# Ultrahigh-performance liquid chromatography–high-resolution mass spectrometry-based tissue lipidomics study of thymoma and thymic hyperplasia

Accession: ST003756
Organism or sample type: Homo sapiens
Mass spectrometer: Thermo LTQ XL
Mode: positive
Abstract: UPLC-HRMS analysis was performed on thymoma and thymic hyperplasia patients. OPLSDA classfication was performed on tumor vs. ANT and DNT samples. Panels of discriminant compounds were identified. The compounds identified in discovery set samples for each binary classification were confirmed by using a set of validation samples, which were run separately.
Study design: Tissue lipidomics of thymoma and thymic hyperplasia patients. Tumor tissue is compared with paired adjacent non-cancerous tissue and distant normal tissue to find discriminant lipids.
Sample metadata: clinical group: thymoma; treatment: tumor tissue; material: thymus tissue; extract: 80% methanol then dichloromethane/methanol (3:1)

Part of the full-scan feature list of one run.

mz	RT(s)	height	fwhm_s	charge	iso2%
787.620	966	1.3e4	9	-	-
620.669	966	1.1e4	9	1	-
740.677	968	1.3e5	9	1	-
797.662	969	2.6e4	9	1	19
384.358	969	2.2e4	44	-	-
818.688	969	1.6e4	10	1	-
839.652	970	2.9e4	11	1	14
970.784	970	2.4e4	12	1	-
198.276	970	2.2e4	14	-	-
813.636	970	1.8e4	9	1	-
836.734	970	1.2e4	13	1	-
163.115	971	7.6e4	4	-	-
823.677	971	3.3e4	10	1	16
865.668	971	3.1e4	10	1	-
856.737	971	2.4e4	13	1	-
844.714	971	1.9e4	11	-	-
830.722	971	1.6e4	22	1	-
200.143	971	1.5e4	15	-	-
163.004	972	9.1e4	6	-	-
874.776	972	3.9e4	10	1	-
849.693	972	3.2e4	11	-	-
820.756	972	1.8e4	8	-	-
198.272	973	2.3e4	9	-	-
429.373	973	1.5e4	6	-	-
894.779	973	1.3e4	11	-	-
850.696	975	1.9e4	11	-	-
1069.348	975	1.6e4	9	1	64
882.751	975	1.4e4	22	1	-
1068.347	975	1.4e4	9	-	-
901.724	976	5.0e4	14	1	-
892.686	976	2.6e4	11	-	-
102.757	976	2.5e4	12	-	-
102.310	977	4.7e4	8	-	-
917.698	977	4.4e4	15	1	-
974.816	977	2.6e4	28	-	-
870.800	977	2.5e4	6	1	-
870.725	977	2.5e4	11	-	-
754.691	977	2.3e4	17	1	-
102.421	977	2.1e4	6	-	-
927.808	977	1.2e4	14	-	-
780.708	978	1.0e5	13	1	-
875.709	978	5.0e4	14	1	17
384.336	978	2.8e4	29	-	-
384.336	978	2.7e4	21	-	-
384.359	978	2.6e4	28	1	-
429.419	978	1.1e4	13	-	-
429.393	978	1.0e4	8	-	-
891.683	979	4.3e4	13	-	-
941.697	979	1.5e4	7	1	-
925.724	979	1.1e4	12	1	-
972.800	980	2.6e4	13	-	-
888.763	980	1.7e4	10	1	-
849.839	980	1.5e4	6	-	-
230.175	980	1.3e4	15	-	-
804.780	981	6.3e4	8	1	16
897.804	981	1.4e4	7	-	-
384.372	981	1.1e4	18	-	-
384.356	982	2.5e4	6	-	-
884.770	983	8.2e4	8	1	-
973.803	983	1.8e4	15	-	-
908.767	983	1.3e4	10	-	-
913.803	983	1.1e4	17	1	-
950.816	983	1.0e5	6	1	16
943.714	983	1.6e4	6	1	-
976.832	983	1.6e4	6	-	-
102.533	984	6.9e4	8	-	-
102.645	984	3.8e4	6	-	-
927.739	984	1.6e4	6	1	-
338.328	986	1.9e4	13	-	-
799.678	986	1.9e4	8	1	-
846.626	986	1.3e4	6	-	-
876.791	987	8.5e4	10	-	-
867.684	987	5.1e4	12	1	18
825.694	987	5.0e4	13	1	20
841.668	987	3.0e4	11	1	-
846.665	987	1.7e4	5	-	-
846.852	987	1.2e4	8	-	-
820.669	987	1.1e4	5	-	-
851.709	988	7.5e4	12	1	13
847.715	988	2.5e4	5	-	-
847.815	988	1.5e4	13	-	-
847.836	988	1.1e4	10	-	-
1142.365	988	1.1e4	9	1	-
846.641	988	1.0e4	6	-	-
872.823	989	5.6e4	4	1	-
875.808	989	3.4e4	7	-	-
898.842	989	2.7e4	15	-	-
821.771	989	2.7e4	9	-	-
200.142	989	2.7e4	5	-	-
794.755	989	1.6e4	9	-	-
1187.053	989	1.3e4	13	1	55
847.731	990	3.3e4	10	-	-
872.868	990	2.0e4	8	1	-
877.794	990	1.8e4	12	-	-
872.612	990	1.6e4	9	3	-
211.692	990	1.5e4	10	-	-
898.856	991	2.7e4	4	1	-
429.387	991	1.9e4	21	-	-
820.801	991	1.6e4	6	-	-
898.693	991	1.6e4	11	1	-
820.673	991	1.5e4	5	-	-
820.685	991	1.4e4	7	1	-
820.820	991	1.4e4	4	-	-
873.926	991	1.2e4	6	-	-
898.930	991	1.1e4	6	-	-
388.393	991	1.1e4	78	-	-
873.720	992	3.5e4	7	1	-
428.337	992	2.3e4	69	-	-
846.681	992	1.7e4	10	1	-
846.812	992	1.6e4	13	-	-
846.630	992	1.5e4	11	-	-
848.804	992	1.4e4	11	-	-
873.661	992	1.3e4	12	1	-
241.527	992	1.1e4	9	-	-
200.145	993	3.3e4	9	-	-
218.196	993	2.8e4	11	2	-
847.720	993	2.3e4	7	-	-
820.703	993	2.3e4	5	-	-
873.691	993	2.1e4	8	-	-
429.378	993	1.9e4	7	-	-
273.494	993	1.7e4	11	-	-
224.699	993	1.7e4	11	-	-
800.572	993	1.7e4	14	-	-
218.446	993	1.6e4	10	-	-
966.098	993	1.4e4	9	-	-
850.759	993	1.3e4	12	-	-
942.811	993	1.2e4	14	-	-
882.766	993	1.1e4	5	-	-
872.731	993	1.2e5	5	1	9
893.698	993	1.1e5	11	1	22
919.713	993	5.9e4	14	1	-
100.202	993	4.6e4	9	-	-
904.742	993	4.3e4	13	-	-
899.824	993	3.6e4	9	1	91
384.336	993	3.0e4	16	-	-
873.853	993	2.2e4	9	-	-
975.818	993	2.0e4	10	-	-
872.709	994	3.5e4	11	1	-
872.927	994	1.9e4	6	-	-
898.888	994	1.2e4	7	-	-
200.145	995	2.7e4	17	-	-
903.809	995	2.5e4	13	-	-
910.783	995	2.0e4	13	1	-
872.904	995	2.0e4	10	-	-
855.741	995	1.5e4	8	1	-
903.739	996	7.7e4	15	-	-
783.726	996	3.6e4	10	-	-
898.738	996	3.5e4	14	-	-
926.791	996	1.5e4	9	-	-
872.681	997	1.9e4	3	-	-
837.776	997	1.5e4	11	-	-
429.371	997	1.4e4	6	-	-
929.822	998	1.7e4	13	-	-
979.851	998	1.1e4	6	-	-
976.831	999	2.3e4	18	1	-
784.729	999	1.1e4	8	-	-
782.723	1000	7.6e4	12	-	-
865.725	1000	1.8e4	7	1	-
121.120	1000	1.3e4	5	-	-
102.757	1001	1.0e5	8	-	-
102.869	1001	6.3e4	7	-	-
914.815	1001	4.0e4	9	1	-
102.981	1001	3.2e4	12	-	-
912.799	1001	3.1e4	15	1	-
945.731	1001	1.8e4	6	1	-
839.710	1001	1.1e4	4	-	-
929.755	1002	2.4e4	6	1	-
384.337	1002	3.6e4	21	-	-
121.120	1002	1.6e4	12	-	-
924.766	1002	1.3e4	8	-	-
429.394	1002	1.2e4	9	-	-
572.441	1002	1.1e4	34	-	-
843.685	1004	1.7e4	12	-	-
848.724	1005	3.9e4	12	-	-
848.652	1005	1.6e4	4	-	-
874.847	1006	8.4e4	11	1	-
869.701	1006	4.3e4	15	1	-
900.864	1006	3.7e4	8	-	-
827.710	1006	3.0e4	10	-	-
875.109	1006	1.4e4	8	-	-
384.365	1006	1.1e4	26	-	-
901.779	1007	5.8e4	11	-	-
850.758	1007	2.5e4	11	-	-
875.014	1007	2.4e4	7	-	-
875.916	1007	2.3e4	7	-	-
875.953	1007	2.2e4	10	-	-
900.697	1007	1.6e4	11	-	-
225.454	1007	1.4e4	10	-	-
884.777	1007	1.1e4	8	-	-
895.715	1008	1.2e5	14	-	-
880.743	1008	1.1e5	14	-	-
849.805	1008	5.3e4	11	-	-
903.841	1008	4.7e4	9	-	-
218.700	1008	4.7e4	11	-	-
875.706	1008	4.6e4	9	-	-
200.148	1008	4.0e4	4	-	-
218.950	1008	2.7e4	10	-	-
874.588	1008	2.4e4	10	3	-
823.784	1008	2.4e4	9	-	-
304.300	1008	2.4e4	5	-	-
